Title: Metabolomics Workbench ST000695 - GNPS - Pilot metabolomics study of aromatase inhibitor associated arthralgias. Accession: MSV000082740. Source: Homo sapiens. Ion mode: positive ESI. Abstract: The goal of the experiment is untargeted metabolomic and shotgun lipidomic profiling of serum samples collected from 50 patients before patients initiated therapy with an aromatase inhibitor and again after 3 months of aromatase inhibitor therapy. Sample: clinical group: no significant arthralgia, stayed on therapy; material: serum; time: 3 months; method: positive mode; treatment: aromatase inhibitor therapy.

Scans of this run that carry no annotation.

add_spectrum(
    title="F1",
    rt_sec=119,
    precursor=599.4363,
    data=[(319.196, 999), (599.436, 473), (337.206, 110), (526.288, 50), (470.232, 37), (59.063, 21)]
)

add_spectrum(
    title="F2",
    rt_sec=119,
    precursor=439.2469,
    data=[(319.194, 999), (439.249, 179), (379.217, 176), (337.204, 124), (135.079, 27)]
)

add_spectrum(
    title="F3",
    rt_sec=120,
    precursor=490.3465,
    data=[(490.347, 999), (59.063, 261), (445.228, 156), (449.157, 15), (431.302, 15), (473.205, 14), (213.117, 10), (473.176, 10), (473.363, 10), (239.056, 7)]
)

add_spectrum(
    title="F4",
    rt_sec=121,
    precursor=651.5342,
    data=[(651.532, 999), (59.063, 105), (195.035, 87), (595.243, 58), (467.165, 56), (578.278, 53), (595.271, 46), (468.158, 43), (219.171, 42), (634.325, 39), (457.326, 33), (634.444, 31), (593.359, 30), (548.318, 29)]
)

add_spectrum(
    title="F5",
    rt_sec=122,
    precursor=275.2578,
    data=[(256.962, 999), (162.943, 994), (154.975, 757), (215.032, 609), (113.949, 555), (57.073, 471), (107.069, 430), (98.975, 413), (89.062, 294), (59.066, 80)]
)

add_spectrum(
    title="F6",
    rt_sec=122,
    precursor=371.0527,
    data=[(195.034, 999), (116.967, 383), (336.326, 376), (371.053, 296), (59.063, 289), (310.987, 271), (319.309, 244), (329.017, 186), (59.069, 158), (134.978, 79), (232.980, 52)]
)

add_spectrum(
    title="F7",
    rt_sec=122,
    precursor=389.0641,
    data=[(195.036, 999), (371.053, 234), (116.967, 234), (389.062, 71), (134.980, 33), (152.987, 28)]
)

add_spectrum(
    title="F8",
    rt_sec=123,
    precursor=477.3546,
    data=[(477.357, 999), (228.198, 593), (195.034, 437), (370.740, 405), (319.199, 301), (460.204, 226), (244.190, 132), (424.348, 87), (151.149, 78), (124.083, 70), (173.130, 55), (133.084, 49), (435.174, 44), (417.179, 43)]
)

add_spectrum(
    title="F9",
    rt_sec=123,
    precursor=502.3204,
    data=[(502.325, 999), (443.256, 576), (485.288, 256), (337.199, 151), (133.100, 126), (153.089, 102), (441.983, 74), (104.107, 48), (149.102, 43), (475.172, 26)]
)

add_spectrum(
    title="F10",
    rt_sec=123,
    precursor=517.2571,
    data=[(458.279, 999), (458.306, 999), (119.083, 764), (195.031, 652), (131.008, 356)]
)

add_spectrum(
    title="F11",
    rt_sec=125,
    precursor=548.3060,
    data=[(548.312, 999), (531.276, 213), (489.238, 196), (119.085, 65), (104.108, 58), (184.072, 46), (263.127, 25), (397.202, 22), (503.256, 22), (195.034, 20), (530.369, 15), (133.066, 13), (546.556, 12), (546.608, 12)]
)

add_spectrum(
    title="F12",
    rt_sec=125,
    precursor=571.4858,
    data=[(372.232, 999), (371.228, 860), (133.085, 339), (554.437, 221), (89.060, 214), (177.111, 170), (134.089, 77), (178.116, 74), (328.203, 65), (221.137, 53), (90.065, 37), (265.166, 35), (327.199, 34), (222.141, 34)]
)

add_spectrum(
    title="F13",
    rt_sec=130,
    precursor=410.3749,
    data=[(410.375, 999), (149.022, 626), (59.062, 423), (393.228, 179), (115.074, 83), (261.151, 82), (167.033, 58), (113.131, 46), (279.163, 39), (393.334, 36), (71.087, 34), (375.334, 30), (175.137, 30), (57.072, 28)]
)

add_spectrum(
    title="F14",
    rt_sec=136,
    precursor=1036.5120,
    data=[(531.274, 999), (548.299, 413), (1036.509, 284), (397.200, 64), (119.086, 37), (411.179, 31)]
)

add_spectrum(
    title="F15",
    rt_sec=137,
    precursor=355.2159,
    data=[(295.195, 999), (313.207, 195), (355.217, 95)]
)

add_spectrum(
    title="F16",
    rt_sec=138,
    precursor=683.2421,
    data=[(683.251, 999), (195.036, 647), (427.016, 297), (445.026, 86), (116.968, 72), (589.323, 39), (324.905, 36), (563.434, 34), (232.982, 23), (445.002, 13)]
)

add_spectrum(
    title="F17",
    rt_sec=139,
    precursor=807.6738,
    data=[(551.434, 999), (295.194, 588), (807.672, 366), (687.365, 123), (313.207, 121), (490.229, 94), (569.449, 88), (491.236, 73), (747.468, 67), (613.450, 44), (489.219, 40), (649.401, 34), (491.211, 30), (651.415, 20)]
)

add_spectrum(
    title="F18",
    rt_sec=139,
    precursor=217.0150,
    data=[(173.087, 999), (155.068, 986), (175.988, 484), (157.021, 400), (55.056, 254), (83.049, 208), (127.076, 206), (98.974, 159), (200.095, 65)]
)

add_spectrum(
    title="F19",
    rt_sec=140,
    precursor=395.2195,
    data=[(378.328, 999), (195.122, 808), (313.167, 591), (196.126, 566), (354.193, 261), (89.061, 213), (395.220, 170), (133.084, 158), (156.981, 104), (170.995, 92), (201.044, 79), (173.010, 70), (199.024, 62), (331.180, 60)]
)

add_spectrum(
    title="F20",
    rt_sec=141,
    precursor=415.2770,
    data=[(295.195, 999), (313.205, 237), (355.218, 153), (415.282, 129), (119.085, 65), (294.256, 30), (355.258, 22)]
)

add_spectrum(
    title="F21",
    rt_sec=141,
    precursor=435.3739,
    data=[(435.379, 999), (59.062, 149), (229.002, 117), (354.259, 64), (183.037, 61), (195.033, 47), (399.175, 45), (136.930, 40), (121.092, 37), (59.071, 26), (418.226, 23), (417.329, 23), (377.192, 22), (165.031, 15)]
)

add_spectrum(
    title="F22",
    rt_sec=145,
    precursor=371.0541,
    data=[(371.053, 999), (195.035, 873), (59.064, 464), (268.956, 372), (268.265, 351), (313.161, 268), (311.007, 267), (116.971, 218), (129.048, 115), (156.978, 95), (134.979, 44)]
)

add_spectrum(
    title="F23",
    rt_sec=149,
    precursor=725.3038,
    data=[(195.035, 999), (725.308, 540), (442.266, 117), (116.968, 88), (442.769, 75), (441.982, 75), (442.982, 55), (605.468, 51), (531.274, 41), (583.394, 38), (441.999, 38), (562.316, 35), (531.372, 34), (665.403, 31)]
)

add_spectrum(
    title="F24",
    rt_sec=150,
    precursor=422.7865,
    data=[(321.213, 999), (323.224, 790), (184.075, 517), (240.101, 407), (112.991, 254), (162.947, 199), (339.226, 179), (222.013, 116), (184.085, 106), (296.067, 100), (322.219, 70), (86.096, 54), (405.245, 39), (283.219, 33)]
)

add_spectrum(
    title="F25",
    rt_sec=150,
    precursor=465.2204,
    data=[(235.149, 999), (331.146, 884), (220.124, 383), (223.147, 154), (237.165, 144), (119.087, 123), (281.110, 119), (313.141, 117), (361.209, 72), (225.064, 66), (299.112, 44), (465.215, 41), (197.066, 35), (117.070, 34)]
)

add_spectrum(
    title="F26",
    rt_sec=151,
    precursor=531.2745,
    data=[(531.278, 999), (119.086, 404), (472.315, 163), (397.199, 144), (133.066, 93), (341.303, 81), (184.073, 75), (307.122, 65), (524.371, 59), (411.180, 59), (263.129, 55), (235.151, 50), (506.363, 33), (471.300, 28)]
)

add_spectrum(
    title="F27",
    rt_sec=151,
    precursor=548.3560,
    data=[(531.276, 999), (548.361, 884), (119.086, 311), (489.288, 294), (397.202, 113), (263.128, 97), (488.289, 79), (133.065, 77), (411.182, 68), (433.150, 45), (307.118, 39), (235.149, 32), (104.106, 27), (343.312, 23)]
)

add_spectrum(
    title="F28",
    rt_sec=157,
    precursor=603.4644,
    data=[(321.211, 999), (603.465, 872), (339.222, 189), (219.177, 62), (195.037, 38), (59.062, 24)]
)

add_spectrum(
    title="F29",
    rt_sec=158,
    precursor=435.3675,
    data=[(239.149, 999), (133.088, 376), (417.329, 330), (89.061, 291), (195.035, 234), (375.235, 140), (116.971, 131), (379.097, 118), (314.989, 107), (59.064, 89), (145.098, 83), (195.043, 72), (418.186, 71), (418.232, 71)]
)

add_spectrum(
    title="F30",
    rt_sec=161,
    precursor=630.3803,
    data=[(630.381, 999), (531.272, 665), (119.086, 143), (100.114, 87), (355.078, 76), (397.206, 60), (600.304, 55), (307.111, 42), (195.035, 42), (411.181, 39), (196.044, 38), (133.064, 37), (263.133, 36), (296.221, 31)]
)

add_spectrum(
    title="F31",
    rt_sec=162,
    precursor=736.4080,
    data=[(736.408, 999), (100.113, 108), (83.085, 10), (637.299, 6), (676.299, 5)]
)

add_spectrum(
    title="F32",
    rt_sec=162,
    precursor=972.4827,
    data=[(637.304, 999), (654.331, 235), (581.242, 158), (972.481, 146), (638.308, 31), (525.179, 22)]
)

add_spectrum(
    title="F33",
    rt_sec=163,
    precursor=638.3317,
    data=[(582.246, 999), (526.185, 257), (581.243, 158), (337.024, 76), (621.310, 68), (525.182, 65), (393.085, 65), (394.091, 55), (470.123, 44), (338.027, 34), (469.119, 25)]
)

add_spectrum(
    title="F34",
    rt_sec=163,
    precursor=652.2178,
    data=[(635.286, 999), (635.319, 235), (582.239, 128), (337.034, 98), (526.185, 91), (579.222, 64), (321.211, 60), (526.211, 46)]
)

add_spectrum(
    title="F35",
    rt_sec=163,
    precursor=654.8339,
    data=[(637.305, 999), (581.242, 721), (638.310, 692), (582.247, 268), (525.181, 219), (337.025, 75), (393.087, 74), (526.185, 62), (469.118, 44)]
)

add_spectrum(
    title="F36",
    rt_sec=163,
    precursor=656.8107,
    data=[(639.312, 999), (583.249, 419), (637.303, 276), (581.242, 123), (582.246, 106), (527.186, 98), (640.314, 96), (656.808, 56), (526.187, 48), (638.310, 47), (584.252, 40), (525.183, 36), (654.337, 25), (337.023, 25)]
)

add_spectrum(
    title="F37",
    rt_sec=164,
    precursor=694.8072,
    data=[(637.306, 999), (694.804, 831), (686.296, 811), (59.063, 733), (579.525, 345), (656.275, 313), (581.234, 233), (665.310, 150), (634.438, 135), (638.320, 113), (686.785, 70), (525.166, 62), (665.272, 46), (637.336, 45)]
)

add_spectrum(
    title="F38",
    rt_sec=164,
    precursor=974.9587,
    data=[(637.304, 999), (659.286, 707), (974.962, 539), (638.309, 246), (581.242, 149), (639.311, 147), (654.330, 142), (655.332, 62), (640.319, 61), (966.448, 53), (660.283, 43), (582.251, 36), (656.342, 29), (583.250, 23)]
)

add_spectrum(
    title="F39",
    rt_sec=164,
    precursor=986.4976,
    data=[(637.305, 999), (682.360, 917), (986.504, 263), (654.330, 170), (581.240, 161), (659.293, 57), (638.318, 47), (525.180, 46), (660.297, 45), (683.360, 36), (675.254, 31), (675.293, 28)]
)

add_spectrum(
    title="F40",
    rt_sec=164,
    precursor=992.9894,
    data=[(695.356, 999), (637.302, 980), (654.324, 217), (581.242, 187), (525.174, 50), (992.987, 36), (696.358, 30), (695.438, 30), (682.361, 23), (635.275, 22)]
)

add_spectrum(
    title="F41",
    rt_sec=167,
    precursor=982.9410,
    data=[(675.262, 999), (637.304, 965), (982.948, 425), (654.327, 200), (581.247, 193), (659.290, 71), (452.404, 41), (638.302, 28), (531.265, 26)]
)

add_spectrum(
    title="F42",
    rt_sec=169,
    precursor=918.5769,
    data=[(637.306, 999), (918.578, 600), (581.243, 286), (525.182, 43), (282.280, 26)]
)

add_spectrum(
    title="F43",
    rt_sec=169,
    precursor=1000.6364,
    data=[(364.343, 999), (347.316, 568), (151.097, 467), (1000.639, 323), (637.306, 111), (581.243, 71), (411.060, 32), (682.367, 23)]
)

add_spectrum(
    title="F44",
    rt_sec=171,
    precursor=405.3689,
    data=[(405.365, 999), (59.063, 336), (346.205, 44), (388.275, 36), (370.277, 35), (345.194, 34), (388.330, 32), (195.036, 29), (364.264, 28), (388.203, 25), (282.280, 18), (387.326, 18), (328.185, 17), (121.100, 15)]
)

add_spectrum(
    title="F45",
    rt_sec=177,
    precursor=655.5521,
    data=[(638.308, 999), (582.244, 354), (526.183, 74), (581.246, 46), (444.349, 24), (525.177, 21)]
)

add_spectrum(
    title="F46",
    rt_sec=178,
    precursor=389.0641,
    data=[(195.036, 999), (116.968, 257), (371.055, 193), (389.065, 71), (134.978, 52)]
)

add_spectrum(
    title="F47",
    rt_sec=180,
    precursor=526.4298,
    data=[(526.426, 999), (327.199, 386), (133.085, 103), (509.417, 84), (89.058, 72), (509.351, 71), (357.263, 58), (186.075, 39), (491.307, 37), (177.115, 35), (509.131, 33), (59.057, 28), (195.043, 27), (491.393, 25)]
)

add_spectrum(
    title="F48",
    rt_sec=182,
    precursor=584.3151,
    data=[(584.313, 999), (539.255, 936), (159.081, 193), (483.191, 178), (231.079, 59), (253.120, 47), (567.457, 42), (107.049, 42), (175.016, 39), (371.227, 32)]
)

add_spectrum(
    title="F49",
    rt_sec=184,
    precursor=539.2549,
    data=[(539.257, 999), (159.079, 218), (483.197, 155), (184.073, 121), (504.395, 110), (231.077, 104), (522.430, 89), (522.412, 72), (486.302, 69), (175.016, 62), (185.084, 61), (107.052, 50), (119.084, 46), (373.104, 45)]
)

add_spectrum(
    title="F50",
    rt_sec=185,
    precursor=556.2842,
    data=[(539.255, 999), (373.100, 459), (357.070, 366), (159.080, 171), (371.103, 144), (356.072, 132), (372.099, 116), (283.052, 114), (355.071, 113), (223.063, 111), (483.192, 108), (281.050, 80), (225.059, 78), (268.999, 77)]
)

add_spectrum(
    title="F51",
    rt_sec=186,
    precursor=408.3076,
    data=[(250.176, 999), (408.307, 734), (221.174, 585), (266.172, 326), (362.302, 208), (406.294, 188), (81.019, 147), (206.152, 93), (164.104, 70), (192.134, 70), (178.120, 65), (248.162, 60), (220.167, 41), (94.026, 41)]
)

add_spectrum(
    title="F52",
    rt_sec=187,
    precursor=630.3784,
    data=[(630.381, 999), (531.278, 724), (100.112, 241), (119.084, 113), (397.200, 98), (263.126, 60), (133.067, 45), (411.185, 32), (83.086, 29), (307.124, 16), (263.113, 15)]
)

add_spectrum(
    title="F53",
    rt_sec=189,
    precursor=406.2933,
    data=[(406.290, 999), (266.175, 395), (297.083, 204), (389.336, 195), (248.165, 186), (211.156, 172), (389.208, 156), (283.261, 149), (223.067, 118), (175.150, 104), (193.155, 82), (149.043, 72), (223.052, 59), (59.064, 45)]
)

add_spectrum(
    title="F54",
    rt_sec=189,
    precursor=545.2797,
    data=[(435.167, 999), (229.002, 426), (545.276, 333), (183.042, 170), (379.105, 126), (165.031, 89), (485.298, 58), (527.471, 23), (195.039, 21)]
)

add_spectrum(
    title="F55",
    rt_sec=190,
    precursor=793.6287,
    data=[(408.309, 999), (793.634, 387), (250.178, 311), (221.174, 227), (362.303, 168), (266.170, 87), (406.290, 79), (236.158, 47), (220.164, 36), (206.147, 33), (222.183, 27), (150.091, 22)]
)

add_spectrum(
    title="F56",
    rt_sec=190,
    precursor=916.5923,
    data=[(531.273, 999), (916.602, 400), (119.086, 161), (263.128, 107), (397.198, 75), (411.185, 38), (907.598, 28)]
)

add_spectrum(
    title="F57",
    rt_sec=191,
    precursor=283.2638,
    data=[(114.962, 999), (171.024, 366), (227.086, 279), (265.250, 208), (247.241, 185), (102.968, 168), (96.951, 112), (162.988, 93), (163.025, 88), (223.010, 88), (83.085, 85), (123.120, 69), (177.165, 69), (67.057, 62)]
)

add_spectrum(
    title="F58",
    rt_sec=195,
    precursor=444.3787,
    data=[(324.230, 999), (444.380, 822), (59.062, 480), (323.228, 292), (384.249, 276), (310.213, 258), (342.240, 215), (309.209, 91), (341.241, 72), (328.234, 70), (384.269, 58), (343.200, 54), (100.113, 50), (399.257, 48)]
)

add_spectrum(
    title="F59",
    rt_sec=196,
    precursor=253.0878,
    data=[(195.036, 999), (116.967, 699), (59.062, 418), (253.088, 86), (134.976, 67), (88.937, 45), (152.990, 34), (114.951, 33), (236.178, 27)]
)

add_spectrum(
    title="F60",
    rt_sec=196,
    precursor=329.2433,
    data=[(329.245, 999), (98.982, 61), (59.062, 53), (312.330, 14)]
)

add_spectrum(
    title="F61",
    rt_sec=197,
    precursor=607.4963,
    data=[(323.226, 999), (607.494, 869), (341.237, 329), (219.175, 96), (572.467, 92), (487.233, 38), (367.287, 33), (359.247, 32)]
)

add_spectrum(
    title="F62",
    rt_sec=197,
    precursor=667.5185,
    data=[(667.522, 999), (323.225, 571), (607.499, 518), (309.213, 193), (341.240, 149), (626.101, 110), (383.249, 97), (650.346, 54), (327.223, 53), (650.296, 34), (625.514, 31), (607.542, 19), (415.254, 18), (367.274, 17)]
)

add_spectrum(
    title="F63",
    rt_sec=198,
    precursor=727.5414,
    data=[(667.518, 999), (443.269, 206), (607.498, 199), (383.254, 185), (323.225, 145), (727.545, 110), (309.212, 98), (341.240, 42), (327.221, 25), (625.508, 21)]
)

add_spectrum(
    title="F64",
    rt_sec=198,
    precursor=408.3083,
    data=[(250.178, 999), (221.174, 698), (408.311, 499), (266.173, 235), (362.304, 193), (81.020, 133), (206.149, 122), (249.208, 112), (220.169, 97), (278.213, 86), (94.026, 75), (178.121, 68), (248.161, 56), (164.104, 56)]
)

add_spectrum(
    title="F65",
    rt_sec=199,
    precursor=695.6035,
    data=[(351.308, 999), (695.603, 306), (411.042, 140), (217.015, 91), (635.468, 64), (350.305, 55), (59.062, 54), (429.041, 52), (355.205, 34), (580.531, 30), (635.436, 26), (184.075, 22), (598.493, 21)]
)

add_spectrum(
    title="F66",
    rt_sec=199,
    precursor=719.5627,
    data=[(719.569, 999), (659.290, 313), (244.188, 145), (334.299, 80), (228.195, 70), (163.152, 56), (181.158, 49), (226.185, 44), (139.047, 43), (195.032, 41), (661.405, 38), (175.147, 36), (81.068, 26), (95.086, 21)]
)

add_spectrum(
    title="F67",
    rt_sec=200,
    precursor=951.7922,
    data=[(667.516, 999), (951.784, 170), (607.497, 135), (891.771, 85), (323.227, 66), (309.210, 45), (383.255, 28), (891.736, 25), (685.537, 23)]
)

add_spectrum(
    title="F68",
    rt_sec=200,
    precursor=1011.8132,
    data=[(667.519, 999), (1011.809, 624), (727.542, 104), (951.799, 74), (727.452, 49), (309.214, 39), (653.498, 35), (635.492, 32), (951.749, 28), (443.266, 27), (383.250, 26), (951.684, 21)]
)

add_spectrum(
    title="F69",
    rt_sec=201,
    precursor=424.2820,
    data=[(424.281, 999), (237.148, 735), (323.230, 375), (341.236, 228), (266.152, 223), (383.251, 132), (239.148, 101), (222.127, 77), (378.282, 67), (407.332, 66), (96.993, 64), (407.348, 50), (252.135, 46), (194.098, 35)]
)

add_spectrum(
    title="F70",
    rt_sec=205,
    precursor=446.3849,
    data=[(446.387, 999), (59.063, 386), (429.365, 97), (411.312, 79), (228.199, 35), (67.056, 25), (60.065, 24), (60.071, 18), (60.056, 18), (69.070, 13), (59.088, 12)]
)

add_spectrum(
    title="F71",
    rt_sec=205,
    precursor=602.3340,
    data=[(408.311, 999), (217.018, 948), (250.176, 882), (221.176, 647), (266.169, 391), (362.311, 251), (294.164, 218), (164.100, 182), (206.155, 153), (362.282, 114), (220.165, 99), (415.209, 82), (192.135, 74), (222.186, 60)]
)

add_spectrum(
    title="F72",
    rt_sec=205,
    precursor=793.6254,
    data=[(408.310, 999), (221.174, 564), (793.617, 448), (250.178, 418), (266.175, 194), (362.306, 163), (220.169, 88), (334.313, 73), (599.480, 47), (222.183, 44), (599.452, 42), (81.021, 37), (689.450, 36), (294.171, 36)]
)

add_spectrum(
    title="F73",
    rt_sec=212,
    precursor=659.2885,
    data=[(659.285, 999), (547.117, 140), (353.211, 13), (650.976, 9), (597.290, 9)]
)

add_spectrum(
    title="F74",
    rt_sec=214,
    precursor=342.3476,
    data=[(59.062, 999), (284.291, 143), (249.185, 76), (325.216, 29), (325.244, 29), (307.288, 28)]
)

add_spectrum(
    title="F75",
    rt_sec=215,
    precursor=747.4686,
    data=[(618.319, 999), (747.472, 540), (506.192, 493), (562.249, 396), (730.451, 357), (674.381, 293), (276.098, 187), (600.319, 126), (438.206, 108), (294.108, 88), (456.212, 76), (177.092, 73), (382.132, 63), (506.220, 51)]
)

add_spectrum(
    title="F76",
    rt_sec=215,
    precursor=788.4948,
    data=[(788.496, 999), (184.074, 100), (59.063, 40), (531.274, 13)]
)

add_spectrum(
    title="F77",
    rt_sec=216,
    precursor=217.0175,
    data=[(217.019, 999), (155.072, 131), (173.080, 111), (194.003, 72), (115.961, 59), (199.095, 55), (127.076, 54), (98.978, 40), (176.000, 38), (111.048, 37), (175.983, 34), (173.092, 33), (111.041, 31), (89.062, 30)]
)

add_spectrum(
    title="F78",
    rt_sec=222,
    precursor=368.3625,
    data=[(59.062, 999), (368.363, 288), (351.239, 149), (101.060, 86), (149.024, 32), (333.205, 27), (333.281, 25), (351.212, 20)]
)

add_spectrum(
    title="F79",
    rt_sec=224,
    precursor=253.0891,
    data=[(195.036, 999), (116.967, 665), (59.062, 376), (253.089, 144), (134.977, 84), (88.937, 44), (114.949, 39), (236.174, 39)]
)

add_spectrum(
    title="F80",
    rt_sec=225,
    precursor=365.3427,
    data=[(347.314, 999), (109.104, 840), (195.029, 299), (244.976, 252), (107.084, 222), (185.043, 219), (99.063, 213), (173.118, 212), (67.055, 190), (347.101, 100)]
)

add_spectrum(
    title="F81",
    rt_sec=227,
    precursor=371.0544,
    data=[(371.056, 999), (195.035, 518), (116.966, 296), (59.062, 240), (129.057, 152), (310.994, 93), (353.031, 80), (268.948, 75), (354.219, 60), (354.340, 40), (208.868, 31), (353.054, 20), (328.999, 19), (293.005, 18)]
)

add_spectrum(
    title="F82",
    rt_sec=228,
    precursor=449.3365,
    data=[(449.337, 999), (59.063, 883), (195.036, 87), (219.173, 58), (431.392, 32), (389.158, 31), (243.013, 24)]
)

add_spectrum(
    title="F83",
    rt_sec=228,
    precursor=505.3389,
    data=[(505.341, 999), (59.062, 217), (195.036, 126), (447.384, 61), (116.971, 41), (444.976, 40), (496.880, 21), (488.325, 18), (429.382, 17), (408.350, 16), (447.402, 11), (134.069, 9), (391.349, 9), (89.064, 8)]
)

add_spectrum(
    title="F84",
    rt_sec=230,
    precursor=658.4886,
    data=[(658.491, 999), (177.090, 262), (459.264, 57), (133.064, 29), (459.285, 11), (133.084, 9), (195.032, 6)]
)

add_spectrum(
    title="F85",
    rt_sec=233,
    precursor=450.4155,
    data=[(347.312, 999), (450.415, 557), (433.210, 529), (433.376, 495), (415.364, 349), (415.347, 185), (151.098, 179), (89.059, 148), (155.068, 129), (59.062, 116), (397.355, 82), (195.035, 68), (173.089, 64), (133.095, 63)]
)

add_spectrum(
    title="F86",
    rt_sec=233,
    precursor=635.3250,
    data=[(635.325, 999), (579.258, 575), (523.198, 419), (575.340, 146), (219.178, 113), (467.133, 99), (361.099, 87), (59.061, 78), (59.050, 23)]
)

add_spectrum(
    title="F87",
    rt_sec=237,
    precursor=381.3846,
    data=[(381.384, 999), (336.327, 101), (319.299, 42), (260.968, 38), (260.954, 34), (195.035, 29), (172.943, 27), (364.309, 26), (195.123, 25), (200.979, 21), (240.985, 18), (216.939, 13), (363.271, 11), (277.008, 10)]
)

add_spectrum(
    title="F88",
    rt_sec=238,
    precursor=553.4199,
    data=[(553.421, 999), (517.461, 149), (59.064, 68), (195.035, 60), (535.470, 39), (283.181, 14), (59.070, 13)]
)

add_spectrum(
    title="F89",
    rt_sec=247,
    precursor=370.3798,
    data=[(370.383, 999), (59.063, 547), (325.330, 489), (353.338, 338), (353.260, 249), (317.323, 61), (325.286, 55), (324.320, 55), (227.129, 46), (353.221, 43), (311.286, 40), (121.065, 33), (85.063, 28), (139.072, 27)]
)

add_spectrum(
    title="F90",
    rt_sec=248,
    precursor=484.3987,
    data=[(467.318, 999), (101.059, 765), (217.146, 288), (422.184, 268), (159.104, 240), (467.441, 235), (59.057, 184), (265.149, 177), (467.396, 141), (424.277, 134), (467.264, 94), (467.367, 94), (117.091, 82), (323.218, 68)]
)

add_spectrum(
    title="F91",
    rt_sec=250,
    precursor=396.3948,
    data=[(59.063, 999), (149.023, 798), (396.393, 445), (379.210, 426), (101.059, 144), (261.153, 89), (249.075, 87), (113.134, 66), (55.058, 50), (71.086, 43), (379.250, 39), (129.054, 38), (351.252, 30), (159.068, 25)]
)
